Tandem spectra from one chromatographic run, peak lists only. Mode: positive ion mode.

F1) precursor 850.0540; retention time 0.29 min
808.0039  1.000
850.0438  0.380
808.9996  0.315
675.9834  0.199
254.9743  0.127
319.9337  0.116
431.9433  0.102
135.0083  0.100
623.4318  0.089
807.8778  0.081
403.1636  0.073
495.9920  0.070
459.0097  0.067
655.9364  0.062
570.9832  0.059
656.9677  0.059
812.9527  0.059
632.9313  0.057
665.3839  0.057
789.9532  0.057
192.9806  0.051
207.0246  0.051
422.9394  0.051
756.7610  0.051
811.0134  0.051
543.8802  0.049
809.0518  0.049
598.8260  0.046
636.9909  0.046
694.8795  0.046
728.8702  0.046
758.0238  0.046
808.8875  0.046
563.9672  0.043
726.7424  0.043
608.9774  0.040

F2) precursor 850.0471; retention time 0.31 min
807.9963  1.000
809.0085  0.281
850.0512  0.245
807.9114  0.133
675.9545  0.108
515.8586  0.078
845.9954  0.072
785.8195  0.070
279.8228  0.065
570.9841  0.065
655.9691  0.065
613.4283  0.063
297.9099  0.059
522.9742  0.057
635.9692  0.057
765.9607  0.057
175.9903  0.051
233.0767  0.051
299.6721  0.049
543.9650  0.049
735.8163  0.049
656.2772  0.046
471.9679  0.044
297.9322  0.042
660.8104  0.042
695.8462  0.040

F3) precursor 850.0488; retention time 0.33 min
807.9966  1.000
850.0460  0.259
431.9516  0.107
809.0300  0.086
549.8473  0.059
808.9896  0.058
523.9708  0.048
448.9801  0.044
752.1575  0.044
807.8763  0.044
636.9735  0.043
285.0191  0.041

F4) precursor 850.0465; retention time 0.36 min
808.0031  1.000
850.0413  0.339
808.9937  0.117
397.8874  0.077
766.9940  0.073
678.1169  0.066
808.9399  0.066
655.9806  0.064
675.9750  0.064
744.7603  0.064
246.9276  0.062
644.2543  0.059
765.9505  0.059
176.9911  0.055
581.9971  0.055
622.2747  0.055
635.9733  0.055
679.3453  0.055
721.9406  0.055
245.9287  0.053
686.7954  0.048
275.9308  0.046
798.8030  0.046
319.9326  0.044
328.9609  0.044
523.9517  0.044
659.5787  0.044
693.9749  0.044
254.9668  0.042
516.9777  0.042
554.0146  0.042
569.8895  0.042
592.9780  0.042

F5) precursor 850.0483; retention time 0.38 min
808.0027  1.000
850.0490  0.450
675.9819  0.211
809.0006  0.152
629.8782  0.072
359.3252  0.065
655.9770  0.061
563.9700  0.051
402.9777  0.046
227.9178  0.045
359.9469  0.045
744.3871  0.045
807.6708  0.043
650.3932  0.042
698.6088  0.042

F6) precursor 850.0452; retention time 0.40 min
808.0045  1.000
850.0540  0.429
675.9778  0.163
807.9443  0.146
809.0097  0.118
453.2914  0.092
461.9317  0.090
299.9271  0.071
643.3547  0.068
807.6094  0.061
843.3503  0.061
248.9191  0.059
538.9553  0.059
512.8945  0.057
782.7036  0.057
430.8501  0.052
807.8621  0.052
176.9732  0.050
250.9367  0.050
543.9575  0.050
608.3767  0.050
693.9888  0.050
699.0001  0.050
328.9670  0.047
504.8823  0.047
656.9768  0.047
508.6032  0.045
523.9570  0.045
606.8220  0.045
437.9372  0.042
451.9567  0.040

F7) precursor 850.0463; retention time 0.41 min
807.9950  1.000
850.0508  0.403
675.9858  0.146
809.0037  0.124
563.9766  0.081
543.9680  0.069
339.9441  0.060
596.3691  0.053
316.9365  0.050
432.9668  0.048
523.9503  0.045
534.3617  0.045
454.9699  0.041

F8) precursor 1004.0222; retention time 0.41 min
943.9882  1.000
84.0842  0.132
945.0269  0.121
734.8807  0.117
115.0384  0.110
409.1748  0.082
565.5153  0.078
895.5169  0.078
84.9098  0.068
605.9094  0.064
689.3488  0.064
704.3605  0.064
289.1807  0.060
831.6153  0.060
937.7827  0.060
945.9824  0.057
645.0227  0.053
808.6472  0.043

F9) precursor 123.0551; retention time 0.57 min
123.0550  1.000
103.9724  0.080

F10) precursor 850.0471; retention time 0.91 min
808.0035  1.000
850.0455  0.371
675.9788  0.143
809.0118  0.140
319.9333  0.084
471.9779  0.059
255.9390  0.056
563.9582  0.056
135.0081  0.054
317.9976  0.054
635.0856  0.053
185.9546  0.049
244.9989  0.048
523.9565  0.048
658.3712  0.046
726.5962  0.044
304.1372  0.043
643.8940  0.043
808.9240  0.043
331.2097  0.041
431.9502  0.041
807.8920  0.041

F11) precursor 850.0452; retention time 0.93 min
808.0026  1.000
850.0438  0.300
245.9383  0.166
675.9671  0.094
807.7977  0.074
808.9975  0.074
543.9671  0.070
739.1683  0.070
418.9673  0.063
363.3059  0.059
481.9563  0.059
574.0226  0.055
216.9631  0.053
406.9252  0.053
522.9990  0.053
249.1788  0.050
320.9012  0.050
431.9588  0.048
299.9288  0.046
693.9948  0.046
310.9312  0.044
319.9345  0.044
486.7805  0.044
726.9185  0.044
579.9867  0.042
683.8187  0.042

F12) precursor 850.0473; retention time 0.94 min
808.0037  1.000
850.0466  0.559
809.0099  0.185
129.0492  0.083
501.0081  0.078
595.3303  0.075
675.9707  0.068
295.9693  0.065
807.6045  0.065
749.3445  0.060
341.9338  0.058
80.9457  0.055
205.9641  0.053
647.7740  0.053
676.9559  0.053
256.9641  0.050
757.6635  0.050
546.1820  0.048
605.7946  0.048
627.5888  0.048
808.8831  0.048
245.9314  0.045
510.9308  0.045
636.9709  0.045
718.9028  0.045
807.8575  0.045
809.2687  0.045
521.0145  0.043
810.0112  0.043
245.9673  0.040
350.9365  0.040

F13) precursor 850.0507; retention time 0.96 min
807.9979  1.000
850.0564  0.341
808.9981  0.263
675.9725  0.156
693.9874  0.115
807.9181  0.102
235.0977  0.096
563.9608  0.094
267.0062  0.086
676.9871  0.080
543.9419  0.078
655.9882  0.072
728.6900  0.072
664.8700  0.070
665.0894  0.070
544.0491  0.067
583.9577  0.062
671.9673  0.062
565.8929  0.059
807.8554  0.059
338.9189  0.056
691.8886  0.056
391.9750  0.054
461.9946  0.054
359.9477  0.051
548.5891  0.051
637.4030  0.051
257.9479  0.048
518.9840  0.048
555.9105  0.048
215.9764  0.046
652.9416  0.046
808.9451  0.046
451.9486  0.043
768.8476  0.043
696.8303  0.040

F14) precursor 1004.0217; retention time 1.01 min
943.9895  1.000
945.0033  0.193
943.9208  0.139
161.0153  0.072
944.1218  0.069
712.8247  0.064
945.9897  0.064
330.0551  0.059
674.9586  0.059
677.9608  0.057
476.8372  0.051
890.7402  0.051
899.3269  0.051
605.1655  0.044
941.4257  0.044
631.5932  0.041
945.9467  0.041

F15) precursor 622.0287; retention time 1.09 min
622.0272  1.000
540.0059  0.103
331.9528  0.067
289.9461  0.058
475.9881  0.043
393.9565  0.032
477.9934  0.031
290.9285  0.029
415.9767  0.029
309.9498  0.024
413.9846  0.022
187.9576  0.021
247.9309  0.021
411.9892  0.021
602.0148  0.020
351.9766  0.019
333.9501  0.019
291.9312  0.018
270.9895  0.017
558.0331  0.017
332.9304  0.017
620.3477  0.016
204.9736  0.016
207.9811  0.016
229.9136  0.015
349.9618  0.014
351.9473  0.014
139.9941  0.014
268.9341  0.014
254.9260  0.014
267.9387  0.013
270.9497  0.013
527.2108  0.013
540.7070  0.013
285.9525  0.013
429.9869  0.013

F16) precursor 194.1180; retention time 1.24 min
194.1213  1.000
135.0440  0.151
136.0526  0.113
166.9854  0.104
164.0036  0.092
165.0040  0.092
127.0379  0.086
107.0643  0.083
183.0195  0.080
151.1425  0.059
174.9935  0.059
129.9838  0.053
130.9655  0.050
169.9698  0.045

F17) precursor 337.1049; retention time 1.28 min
337.1024  1.000
266.9694  0.188
250.9424  0.183
235.9924  0.156
185.0482  0.138
213.2325  0.138
81.0678  0.115
262.9897  0.115
322.2555  0.115
85.0604  0.110
319.2887  0.106
331.2188  0.106
151.0974  0.092
278.0451  0.087
282.9232  0.073
297.0390  0.064
279.1666  0.050

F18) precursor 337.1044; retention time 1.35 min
337.1061  1.000
240.1958  0.104
102.1255  0.094
272.9257  0.094
193.0027  0.087
270.6971  0.084
313.2008  0.077
318.3112  0.070
183.0053  0.067
90.0590  0.064
335.2245  0.060
135.0028  0.053
198.9379  0.040

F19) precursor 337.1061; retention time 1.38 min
337.1101  1.000
225.1404  0.205
331.2173  0.156
109.0993  0.122
181.0475  0.114
151.1039  0.106
165.0118  0.106
177.0048  0.106
312.9868  0.095
223.0601  0.087
310.9409  0.087
335.2601  0.087
317.0841  0.080
333.9065  0.080
280.0573  0.076
223.0863  0.072
270.0416  0.072
154.9072  0.068
199.0325  0.065
75.0410  0.057
255.1514  0.053

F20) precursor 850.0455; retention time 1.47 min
808.0046  1.000
850.0471  0.671
809.0204  0.145
346.0184  0.105
675.9843  0.100
558.9718  0.092
693.4291  0.088
744.6027  0.085
563.9525  0.081
765.9382  0.073
317.8905  0.070
373.2875  0.068
604.8901  0.068
432.8937  0.066
589.3163  0.066
640.8882  0.066
685.4718  0.062
471.9763  0.060
764.8961  0.060
132.9846  0.058
552.0147  0.056
339.9529  0.053
501.1388  0.051
542.9512  0.051
846.2287  0.051
219.2115  0.049
847.3419  0.049
651.9388  0.047
806.0910  0.047
241.9553  0.045
534.9500  0.045
655.9723  0.045
658.0150  0.045
682.5375  0.045
691.4949  0.045
714.9501  0.045

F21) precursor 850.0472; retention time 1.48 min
807.9988  1.000
850.0553  0.397
655.9774  0.147
675.9824  0.133
808.9897  0.131
668.3787  0.123
319.9359  0.117
809.0438  0.107
816.3635  0.101
175.9927  0.096
502.0153  0.093
543.9353  0.091
674.4532  0.091
716.9867  0.091
810.0051  0.085
726.8065  0.080
389.9919  0.077
83.0209  0.075
637.0711  0.072
704.4801  0.072
640.5613  0.069
675.5160  0.069
233.9753  0.067
762.9776  0.067
209.9726  0.064
244.9276  0.064
431.9215  0.064
675.9413  0.064
755.3332  0.064
796.1046  0.064
299.9319  0.061
370.9699  0.061
546.5031  0.059
563.9678  0.059
317.9379  0.056
503.9472  0.056

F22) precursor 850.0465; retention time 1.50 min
807.9951  1.000
850.0361  0.356
675.9980  0.168
808.9855  0.166
561.3282  0.089
653.0938  0.082
655.9760  0.077
663.1078  0.077
569.8955  0.074
176.9955  0.072
266.9187  0.072
359.9475  0.069
482.0839  0.067
245.9415  0.064
716.9387  0.064
299.9311  0.062
678.6811  0.062
337.9318  0.059
206.9909  0.057
573.8246  0.057
700.5737  0.057
732.5386  0.057
813.1520  0.057
339.9415  0.054
359.7832  0.054
627.8969  0.054
98.9124  0.052
155.9848  0.052
195.0014  0.052
430.8975  0.052
309.9629  0.049
451.9553  0.049
518.8718  0.049
578.9177  0.049
493.9828  0.047
641.0182  0.045

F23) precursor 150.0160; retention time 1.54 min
150.0143  1.000
132.0033  0.154
79.0505  0.134
128.0212  0.130
128.9501  0.118
142.0486  0.114
84.9600  0.110
80.9942  0.106
122.0225  0.102
107.0854  0.089
100.9914  0.085
140.0325  0.085

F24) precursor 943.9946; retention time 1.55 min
943.9879  1.000
748.6647  0.166
941.0441  0.124
444.9504  0.107
129.0532  0.103
75.0444  0.093
569.7959  0.093
823.2534  0.093
307.1326  0.086
748.0040  0.083
808.6484  0.083
554.9878  0.079
697.8466  0.079
452.9876  0.076
584.8323  0.076
667.4084  0.076
795.7086  0.076
553.9006  0.072
630.0040  0.072
773.1075  0.072
324.8825  0.069
590.9041  0.069
668.8501  0.069
175.0608  0.065
301.1358  0.065
488.8547  0.059
776.1376  0.059
841.8248  0.059
132.9922  0.055
573.9395  0.055
824.9836  0.048
940.3819  0.045

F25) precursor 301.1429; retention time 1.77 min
301.1422  1.000
295.1991  0.134
248.9732  0.130
299.2429  0.130
240.9616  0.126
155.0607  0.119
295.0646  0.115
269.9837  0.111
110.0673  0.103
282.9960  0.103
279.1126  0.099
217.9567  0.095
268.3125  0.095
283.1057  0.095
292.9845  0.095
299.1668  0.095
159.1154  0.087
205.0390  0.087
239.1780  0.087
248.0073  0.083
255.8924  0.083
242.0412  0.075
155.1045  0.071
198.9354  0.071
194.9353  0.063
260.2085  0.055
201.1259  0.043

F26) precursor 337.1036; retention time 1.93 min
337.1066  1.000
287.8825  0.121
300.9863  0.115
205.0816  0.111
261.0693  0.111
315.0530  0.105
167.0326  0.102
276.2817  0.102
173.1499  0.095
211.0197  0.095
294.0533  0.092
299.2000  0.092
323.2216  0.092
184.9895  0.089
203.9679  0.089
249.0422  0.082
180.9753  0.079
230.0641  0.079
335.2050  0.079
85.1016  0.075
167.9936  0.072
193.9677  0.072
335.2480  0.072
174.9881  0.066
217.9922  0.066
316.9771  0.066
192.9599  0.062
293.1339  0.062
289.2505  0.059
279.0882  0.056
294.1270  0.049
329.0522  0.049

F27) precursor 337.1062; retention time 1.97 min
337.1080  1.000
282.9066  0.112
255.0938  0.108
213.0502  0.101
263.9892  0.098
212.0566  0.087
301.2159  0.087
331.2153  0.087
287.0421  0.084
319.2880  0.084
224.0109  0.080
83.0209  0.077
147.0424  0.077
149.0127  0.073
163.0273  0.073
183.0134  0.070
200.9765  0.070
211.0087  0.070
280.1606  0.070
246.0810  0.063
297.0417  0.063
335.2040  0.059
321.1859  0.056

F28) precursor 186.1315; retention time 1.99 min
163.1148  1.000
181.1266  0.897
186.1316  0.688
130.0194  0.166
107.0530  0.140
181.0951  0.123
164.0616  0.120
180.9461  0.103
97.0662  0.100
77.0409  0.093
124.9411  0.090
183.1299  0.090
181.8207  0.086
182.1215  0.086
145.1042  0.083
102.0273  0.080
165.1223  0.080
168.0093  0.080
114.9730  0.073
75.0209  0.070
144.9911  0.070
159.0350  0.070
159.9687  0.070
77.0079  0.066
81.0421  0.066
151.1142  0.060
164.1179  0.056
93.0326  0.053
169.0873  0.053
171.0692  0.050

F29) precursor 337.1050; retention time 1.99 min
337.1034  1.000
200.1045  0.135
212.9444  0.118
115.0880  0.107
127.1115  0.090
264.9637  0.083
286.2094  0.080
236.9391  0.076
275.1649  0.076
321.2946  0.076
151.0991  0.073
187.0301  0.073
301.1398  0.073
105.0020  0.069
186.9960  0.069
196.0930  0.069
237.0857  0.062
326.8281  0.062
318.9487  0.059
189.1666  0.055
195.0160  0.055
256.0783  0.042
335.1840  0.038

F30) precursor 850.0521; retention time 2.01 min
807.9990  1.000
809.0067  0.167
850.0608  0.151
647.9465  0.078
563.9703  0.076
675.9764  0.075
431.8954  0.073
655.9636  0.069
675.8342  0.055
827.9174  0.051
346.0178  0.045
381.0475  0.045
387.9546  0.045
218.9346  0.044
737.1332  0.042
232.9206  0.041

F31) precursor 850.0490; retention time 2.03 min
808.0020  1.000
850.0471  0.277
808.9944  0.201
543.9530  0.091
451.9483  0.073
675.9825  0.066
563.9771  0.062
220.9709  0.059
656.9261  0.059
735.9172  0.057
677.9714  0.052
811.7549  0.052
129.0426  0.046
376.8330  0.046
543.2750  0.044
553.0188  0.044
553.9770  0.044
629.8766  0.042
778.4777  0.042
300.9253  0.040
468.9872  0.040
594.8451  0.040
668.1929  0.040

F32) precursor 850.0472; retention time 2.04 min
808.0013  1.000
850.0411  0.212
675.9938  0.129
808.9984  0.074
583.0179  0.063
773.5657  0.058
352.1248  0.055
665.6822  0.055
500.9606  0.052
432.9487  0.051
583.9764  0.051
733.2239  0.049
801.9813  0.049
349.9449  0.048
652.9352  0.046
841.5139  0.045
476.8806  0.043
807.8287  0.043
460.9631  0.041

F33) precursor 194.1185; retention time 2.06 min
194.1206  1.000
135.0425  0.416
167.0009  0.172
183.1048  0.152
99.0037  0.148
97.9911  0.116
136.0450  0.104
144.0221  0.104
170.0484  0.104
107.0705  0.096
98.0359  0.088
120.0121  0.088
89.0326  0.076
153.9474  0.064
110.9750  0.056
183.2317  0.044

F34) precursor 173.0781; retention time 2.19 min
173.0783  1.000
150.0157  0.615
84.9608  0.185
149.0637  0.150
93.0206  0.108
146.0081  0.092
162.9948  0.088
154.1311  0.085
131.9989  0.046

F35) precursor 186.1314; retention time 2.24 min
186.1317  1.000
163.1153  0.799
181.1246  0.483
164.1170  0.128
145.1062  0.117
182.1260  0.115
164.0612  0.098
167.1066  0.070
127.0915  0.068
162.0122  0.065
93.0346  0.063
75.0266  0.056
169.0848  0.047
163.0302  0.042

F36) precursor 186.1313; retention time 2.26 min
163.1153  1.000
186.1323  1.000
181.1257  0.781
182.1271  0.251
145.1044  0.114
79.0219  0.109
164.1187  0.108
75.0259  0.099
127.0946  0.082
164.0610  0.063
155.0764  0.059
165.1253  0.053
167.0222  0.053
108.0533  0.050
167.1254  0.048
93.0371  0.046
121.0655  0.045
169.0852  0.045
121.0997  0.043
135.0840  0.043
131.0225  0.042
132.9799  0.040
183.1242  0.040

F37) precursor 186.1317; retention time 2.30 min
163.1168  1.000
186.1298  0.830
181.1253  0.481
182.1286  0.080
79.0212  0.072
181.9491  0.072
127.0921  0.062
95.0126  0.055
84.9591  0.043
181.0434  0.043

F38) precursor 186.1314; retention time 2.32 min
163.1146  1.000
186.1315  0.967
181.1259  0.673
145.1032  0.201
182.1288  0.156
164.1162  0.105
127.0930  0.097
139.0799  0.073
183.1326  0.063
93.0358  0.053
84.9609  0.052
107.0531  0.051
89.0410  0.044
173.0700  0.044
81.0701  0.043
99.0829  0.040

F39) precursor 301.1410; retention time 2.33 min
301.1445  1.000
187.9962  0.186
299.1619  0.166
255.2110  0.158
189.1306  0.130
283.2621  0.126
205.0523  0.119
283.8826  0.119
228.0982  0.115
195.0267  0.111
218.0305  0.111
237.1864  0.107
295.0907  0.107
197.0439  0.099
233.0480  0.099
236.0518  0.099
269.1424  0.099
183.1004  0.095
176.0345  0.091
167.0673  0.087
221.0825  0.087
227.9509  0.087
271.0550  0.087
282.0006  0.083
181.0380  0.079
214.9905  0.079
243.1276  0.079
299.2531  0.079
255.1381  0.075
279.0070  0.075
157.0316  0.067
167.1042  0.067
277.0711  0.067
296.9552  0.067
217.9528  0.063
299.1100  0.059

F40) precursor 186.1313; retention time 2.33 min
163.1159  1.000
186.1315  0.640
181.1262  0.491
145.1050  0.131
182.1268  0.076
127.0938  0.065
164.1190  0.064
75.0230  0.053
164.0704  0.043
93.0366  0.041

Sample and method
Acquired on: maXis
Run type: blank
Dataset: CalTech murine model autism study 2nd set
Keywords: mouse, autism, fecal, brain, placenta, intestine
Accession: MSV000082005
